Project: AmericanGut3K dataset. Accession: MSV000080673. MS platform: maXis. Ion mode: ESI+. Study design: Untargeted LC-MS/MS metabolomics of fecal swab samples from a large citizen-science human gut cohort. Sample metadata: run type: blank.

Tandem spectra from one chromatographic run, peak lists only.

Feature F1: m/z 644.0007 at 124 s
644.0088,"100"
640.9969,"17"
602.0188,"7"
474.1301,"5"
603.0261,"5"
641.3933,"5"
640.9519,"5"
601.9350,"4"
223.9718,"4"
259.0011,"4"
622.0400,"4"
417.7660,"3"
642.0095,"3"
381.7942,"3"

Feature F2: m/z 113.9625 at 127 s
113.9627,"100"
90.9472,"74"
100.9429,"22"
108.9557,"8"
100.0277,"6"
109.9572,"6"

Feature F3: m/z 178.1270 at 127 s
119.0491,"100"
117.0682,"35"
155.0316,"34"
114.9658,"33"
120.0501,"33"
132.0059,"32"
91.0531,"30"
147.0425,"30"
155.9755,"26"
130.9694,"25"
118.9526,"23"
128.9471,"21"

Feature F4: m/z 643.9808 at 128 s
143.0082,"100"
425.8142,"98"
602.0255,"98"
542.0235,"83"
641.0162,"83"
475.9929,"79"
637.9716,"79"
481.7065,"71"
561.6451,"71"
622.9021,"71"
601.9448,"69"
453.9961,"64"
391.9688,"60"
436.7954,"57"

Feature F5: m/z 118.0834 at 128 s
118.0851,"100"
76.9357,"10"

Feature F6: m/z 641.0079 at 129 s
641.0051,"100"
602.0135,"86"
553.4348,"43"
497.9792,"40"
256.0114,"36"
108.9875,"33"
229.9218,"33"
384.8535,"33"
477.6939,"33"
415.9783,"32"
631.4963,"29"
601.5536,"27"
423.8236,"26"
444.8894,"25"

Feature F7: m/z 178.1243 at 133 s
178.1217,"100"
119.0497,"16"
158.9537,"8"
167.0240,"7"
90.9454,"6"
157.9733,"5"

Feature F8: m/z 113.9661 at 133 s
113.9643,"100"
90.9470,"51"
108.9573,"42"
100.9366,"14"
97.0605,"5"
91.9488,"5"

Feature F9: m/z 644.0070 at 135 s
644.0111,"100"
641.0182,"19"
602.0256,"14"
442.1487,"5"
409.7615,"5"
518.0031,"5"
415.9818,"5"
354.9573,"5"
554.7729,"4"
602.1595,"4"
191.9649,"4"
464.7165,"4"
514.8883,"4"
641.4987,"4"

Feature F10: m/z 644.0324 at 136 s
602.0460,"100"
602.0187,"95"
641.0144,"62"
603.0139,"60"
563.0328,"51"
484.3077,"49"
442.7683,"47"
290.0093,"45"
331.9550,"45"
217.9755,"44"
215.9013,"42"
577.0051,"41"
439.3476,"40"
617.9513,"37"

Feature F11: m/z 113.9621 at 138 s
113.9642,"100"
90.9465,"52"
108.9582,"23"
100.9419,"9"
90.9992,"6"
95.0264,"4"

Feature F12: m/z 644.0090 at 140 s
644.0098,"100"
641.0107,"26"
641.5071,"8"
638.0114,"6"
427.2150,"5"
539.8066,"5"
602.0339,"5"
414.9139,"5"
249.8948,"5"
580.7445,"4"
248.9085,"4"
286.9428,"4"
416.7970,"4"
564.0099,"4"

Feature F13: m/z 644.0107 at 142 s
644.0136,"100"
641.0042,"20"
602.0238,"9"
622.0358,"7"
420.8931,"6"
642.0211,"6"
435.9866,"5"
581.9367,"5"
603.0145,"5"
528.1226,"5"
528.4210,"5"
394.9516,"4"
548.3868,"4"
505.1524,"4"

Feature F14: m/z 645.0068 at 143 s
645.0115,"100"
641.5119,"59"
302.8260,"37"
327.9957,"35"
638.9916,"35"
589.8888,"33"
592.9110,"33"
228.9243,"32"
499.2766,"32"
226.9069,"30"
239.1352,"29"
207.9500,"27"
256.9383,"27"
296.8378,"27"

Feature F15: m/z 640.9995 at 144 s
602.0236,"100"
623.1011,"39"
454.9766,"36"
308.9367,"31"
637.9570,"31"
377.7794,"30"
444.4206,"28"
600.8551,"28"
583.6375,"26"
248.9749,"24"
333.8588,"24"
550.9625,"24"
497.9943,"22"
286.9037,"21"

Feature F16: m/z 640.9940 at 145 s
602.0269,"100"
301.0363,"64"
637.9812,"64"
556.8992,"60"
637.7152,"60"
481.5063,"54"
603.0300,"52"
429.8833,"50"
430.8111,"46"
254.9749,"44"
287.1897,"44"
596.1468,"40"
615.6908,"40"
582.0189,"38"

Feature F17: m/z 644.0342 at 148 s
602.0292,"100"
641.0060,"74"
641.5065,"60"
358.0008,"39"
603.0131,"31"
415.8388,"27"
468.8123,"23"
447.2646,"20"
255.9519,"19"
363.0069,"18"
455.9766,"18"
485.1775,"18"
379.9975,"17"
638.2562,"17"

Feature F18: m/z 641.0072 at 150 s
641.0082,"100"
602.0243,"37"
245.9955,"25"
329.9609,"21"
479.7306,"20"
631.0895,"17"
282.9654,"17"
605.7267,"16"
562.7707,"16"
622.0557,"14"
413.9822,"13"
308.9340,"12"
332.9652,"12"
588.3613,"12"

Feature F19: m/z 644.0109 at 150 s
644.0063,"100"
602.0215,"17"
640.9913,"17"
622.0405,"11"
579.9788,"10"
246.9172,"9"
602.0840,"8"
376.8275,"8"
557.8933,"8"
603.0327,"8"
210.9261,"7"
351.9634,"7"
430.8557,"7"
581.8491,"7"

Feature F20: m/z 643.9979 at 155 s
641.0135,"100"
602.0265,"65"
518.0038,"61"
415.7217,"40"
575.8579,"40"
196.9185,"39"
540.9494,"37"
616.7297,"37"
293.8029,"35"
308.0436,"34"
287.9391,"33"
163.0097,"32"
365.8752,"32"
547.8173,"32"

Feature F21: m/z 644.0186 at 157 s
644.0160,"100"
641.0018,"24"
602.0027,"17"
641.5021,"16"
607.8013,"14"
488.9183,"11"
143.0452,"11"
542.6929,"10"
460.7887,"9"
476.7551,"9"
603.0139,"9"
637.9691,"8"
538.0328,"8"
236.9409,"8"

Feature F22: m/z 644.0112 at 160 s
644.0118,"100"
602.0297,"19"
641.0034,"15"
641.5019,"13"
388.8903,"8"
350.9513,"8"
331.9618,"8"
476.9944,"8"
612.3179,"7"
219.9311,"6"
496.5125,"6"
245.9292,"6"
302.9374,"6"
445.1458,"6"

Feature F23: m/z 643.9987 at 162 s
641.0103,"100"
641.5092,"58"
602.0233,"52"
642.0399,"47"
447.0260,"40"
589.8435,"40"
502.8311,"36"
629.1359,"36"
582.0279,"34"
597.1402,"32"
386.0093,"31"
211.9662,"30"
229.9183,"28"
351.9483,"28"

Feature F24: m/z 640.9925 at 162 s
602.0275,"100"
149.1299,"38"
546.9092,"35"
397.1186,"34"
332.2254,"32"
353.9666,"30"
391.9793,"30"
437.3772,"29"
535.8406,"28"
247.9273,"27"
577.4754,"26"
283.1377,"25"
623.0335,"25"
190.9658,"24"

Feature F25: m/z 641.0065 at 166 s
640.9971,"100"
602.0244,"90"
541.1642,"54"
582.0215,"43"
355.9551,"40"
389.0944,"39"
243.9403,"38"
133.9621,"33"
487.9272,"32"
503.0034,"32"
204.9730,"30"
311.9503,"30"
513.6831,"29"
540.8807,"29"

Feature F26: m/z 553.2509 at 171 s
553.2466,"100"
495.2554,"26"
309.2574,"11"
509.4412,"11"
130.0959,"10"
278.9403,"10"
467.5124,"10"
516.0027,"10"
454.3092,"9"
149.0222,"9"
328.8268,"9"
103.0373,"9"
272.8651,"8"
493.7404,"8"

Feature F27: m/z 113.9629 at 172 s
113.9641,"100"
90.9475,"86"
108.9581,"33"
100.9418,"13"
85.9504,"7"
86.0696,"4"

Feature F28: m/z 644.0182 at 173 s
644.0097,"100"
641.0031,"39"
641.4988,"25"
561.9572,"16"
542.0031,"13"
601.2336,"12"
348.8634,"11"
558.5533,"11"
603.0089,"11"
461.0944,"10"
393.3074,"10"
471.1611,"10"
623.9567,"10"
428.7835,"9"

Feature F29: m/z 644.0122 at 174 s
644.0078,"100"
640.9976,"32"
492.8426,"12"
602.0198,"11"
531.5707,"10"
298.1661,"10"
408.3744,"10"
518.9987,"9"
234.8765,"8"
536.8148,"8"
641.4878,"8"
247.9352,"8"
244.9913,"7"
245.9370,"7"

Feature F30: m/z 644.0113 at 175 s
644.0117,"100"
641.0098,"26"
641.4899,"16"
602.0178,"11"
574.9754,"10"
265.9414,"9"
522.0061,"9"
578.8214,"8"
603.0222,"8"
305.9614,"8"
481.9899,"7"
558.0073,"7"
600.9944,"7"
170.9536,"7"

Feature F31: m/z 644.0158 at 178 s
644.0168,"100"
640.9962,"18"
602.0253,"12"
559.9550,"11"
641.4720,"10"
254.9232,"9"
358.8035,"9"
555.9458,"8"
244.0351,"8"
349.1188,"8"
370.1406,"8"
582.0106,"7"
603.0199,"7"
627.8702,"7"

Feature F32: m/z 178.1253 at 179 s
178.1225,"100"
119.0486,"22"
155.9767,"11"
113.9667,"7"
171.9472,"6"
136.9323,"6"
135.9445,"5"

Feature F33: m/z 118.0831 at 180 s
118.0861,"100"
117.0721,"17"
117.0507,"10"

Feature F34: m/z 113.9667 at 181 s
90.9478,"100"
113.9631,"66"
108.9585,"15"
100.9449,"15"
109.9592,"11"

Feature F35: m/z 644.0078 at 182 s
644.0105,"100"
641.0024,"30"
641.3046,"18"
642.3015,"10"
602.0227,"10"
639.9644,"7"
139.1153,"6"
213.8965,"6"
594.9451,"6"
183.9525,"5"
368.0038,"5"
483.8997,"5"
513.0169,"5"
219.0971,"5"

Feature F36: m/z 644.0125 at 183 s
644.0124,"100"
602.0340,"11"
641.0000,"9"
512.0330,"6"
611.8586,"6"
387.9091,"6"
578.9641,"5"
641.4963,"5"
621.8859,"5"
536.7783,"5"
562.0344,"5"
351.9692,"4"
290.9211,"4"
372.9688,"4"

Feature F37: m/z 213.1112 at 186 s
213.1100,"100"
84.9581,"18"
195.1232,"17"
172.9558,"10"
155.9860,"8"
76.9735,"6"
122.9671,"6"
149.1297,"6"
149.9405,"6"
188.9216,"6"
191.9660,"6"
184.0104,"5"
148.9804,"5"
167.1053,"5"

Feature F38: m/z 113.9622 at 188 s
113.9651,"100"
90.9476,"94"
108.9588,"48"
100.9405,"26"
91.9469,"13"
96.9587,"13"

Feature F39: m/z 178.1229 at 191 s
178.1244,"100"
119.0479,"18"
125.0029,"11"
91.0550,"10"
128.9501,"7"
158.9618,"6"
150.9490,"5"
149.0462,"5"

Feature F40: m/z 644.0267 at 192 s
640.9979,"100"
602.0116,"56"
449.6795,"47"
573.7758,"47"
620.9448,"42"
642.5037,"41"
379.0004,"40"
541.9728,"40"
270.8687,"39"
394.9499,"36"
354.8920,"34"
234.9767,"33"
357.0161,"32"
505.8878,"29"

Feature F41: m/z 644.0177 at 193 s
603.0168,"100"
597.8656,"91"
341.8029,"73"
254.9171,"71"
257.7962,"67"
266.8218,"67"
550.7567,"67"
206.9658,"62"
366.8695,"60"
274.9308,"58"
641.0093,"58"
452.3260,"56"
519.9969,"56"
615.8899,"56"

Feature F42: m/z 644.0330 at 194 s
602.0333,"100"
641.5043,"69"
641.2457,"59"
641.0039,"47"
246.9767,"46"
343.8260,"45"
288.9297,"42"
504.9397,"41"
530.9581,"38"
564.4615,"37"
331.9565,"35"
636.9075,"35"
198.8494,"33"
314.8519,"33"

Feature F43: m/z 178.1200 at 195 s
178.1221,"100"
119.0503,"21"
144.9946,"5"
94.9447,"5"

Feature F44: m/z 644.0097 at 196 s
644.0110,"100"
641.0015,"30"
602.0170,"21"
641.5081,"11"
461.3834,"10"
393.3098,"9"
549.0443,"9"
158.9550,"8"
578.0001,"8"
518.0239,"8"
534.3116,"7"
380.7152,"7"
547.1584,"7"
532.9931,"6"

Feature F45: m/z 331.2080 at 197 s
331.2108,"100"
211.0952,"11"
265.0803,"10"
114.9990,"10"
192.9598,"10"
223.1226,"8"
329.1583,"8"
248.9942,"8"
298.0222,"8"
136.9287,"8"
158.9297,"8"
244.8471,"7"
157.0828,"7"
272.0985,"7"

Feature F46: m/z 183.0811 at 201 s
159.9686,"100"
97.9673,"49"
141.9588,"47"
131.9733,"20"
113.9627,"14"
158.9823,"12"
176.9809,"11"
161.0997,"10"
81.0680,"10"
89.0614,"9"
177.9804,"9"
85.0659,"8"
115.9793,"8"
143.9790,"7"

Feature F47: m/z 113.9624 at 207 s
113.9622,"100"
90.9469,"52"
108.9575,"25"
100.9419,"14"
111.9644,"4"
91.9524,"3"

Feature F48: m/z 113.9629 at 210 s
90.9477,"100"
113.9631,"97"
100.9445,"30"
96.9340,"8"
108.9514,"5"

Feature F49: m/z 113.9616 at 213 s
113.9632,"100"
90.9477,"54"
100.9405,"17"
108.9570,"13"
97.0620,"4"
81.9942,"3"

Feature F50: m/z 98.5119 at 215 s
87.0043,"100"
96.0083,"42"
98.5097,"8"
86.2082,"7"

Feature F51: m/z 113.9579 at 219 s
90.9477,"100"
108.9555,"35"
100.9423,"22"
92.9507,"8"

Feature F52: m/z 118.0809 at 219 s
115.0541,"100"
100.0739,"79"
80.9301,"52"
112.9483,"50"

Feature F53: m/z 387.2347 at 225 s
387.2309,"100"
291.2178,"57"
356.9965,"51"
271.9129,"43"
283.2668,"40"
284.8956,"40"
385.2502,"37"
371.2187,"34"
204.9762,"33"
245.9361,"31"
294.0947,"30"
326.9552,"30"
350.3098,"30"
317.0284,"26"

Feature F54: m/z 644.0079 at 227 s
644.0109,"100"
641.0101,"15"
539.9943,"12"
640.9159,"11"
470.0854,"11"
594.8033,"10"
603.0341,"10"
641.2762,"10"
307.0566,"10"
272.2625,"9"
415.8521,"9"
466.8892,"9"
510.9672,"9"
577.4593,"9"

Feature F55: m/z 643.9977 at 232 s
640.9998,"100"
602.0368,"93"
470.9113,"91"
485.9826,"74"
279.0643,"65"
464.7694,"65"
581.9763,"65"
432.0372,"59"
582.9325,"59"
368.0153,"57"
435.0917,"57"
637.9891,"54"
358.9872,"52"
576.9583,"52"

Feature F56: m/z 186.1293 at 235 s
163.1145,"100"
181.1244,"36"
181.9538,"18"
100.9412,"11"
164.2016,"10"
163.9704,"10"
182.1257,"10"
145.1050,"10"
164.1195,"9"
117.9757,"9"
136.9535,"9"
161.9678,"9"
80.9994,"9"
107.0522,"8"

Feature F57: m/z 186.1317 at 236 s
163.1150,"100"
181.1212,"24"
186.1278,"16"
145.1046,"14"
107.0508,"10"
127.0922,"9"
161.9757,"8"
84.9599,"7"
159.9663,"7"
93.0366,"7"
128.9529,"7"
145.9086,"7"
83.0855,"6"
136.9535,"6"

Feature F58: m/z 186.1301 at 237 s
163.1142,"100"
181.1254,"40"
186.1303,"21"
164.1189,"18"
145.1038,"11"
167.1064,"10"
127.0898,"9"
181.0123,"9"
125.0955,"8"
161.9718,"8"
146.1025,"7"
93.0368,"6"
117.9757,"5"
127.1136,"5"

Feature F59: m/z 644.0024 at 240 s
644.0115,"100"
640.9933,"18"
390.7756,"11"
557.8488,"11"
333.0254,"10"
590.0944,"10"
227.9930,"10"
416.4940,"10"
339.2272,"9"
641.3138,"9"
316.8962,"8"
467.9846,"8"
144.9877,"7"
436.8114,"7"

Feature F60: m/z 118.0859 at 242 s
118.0863,"100"
104.9378,"13"
90.9011,"4"
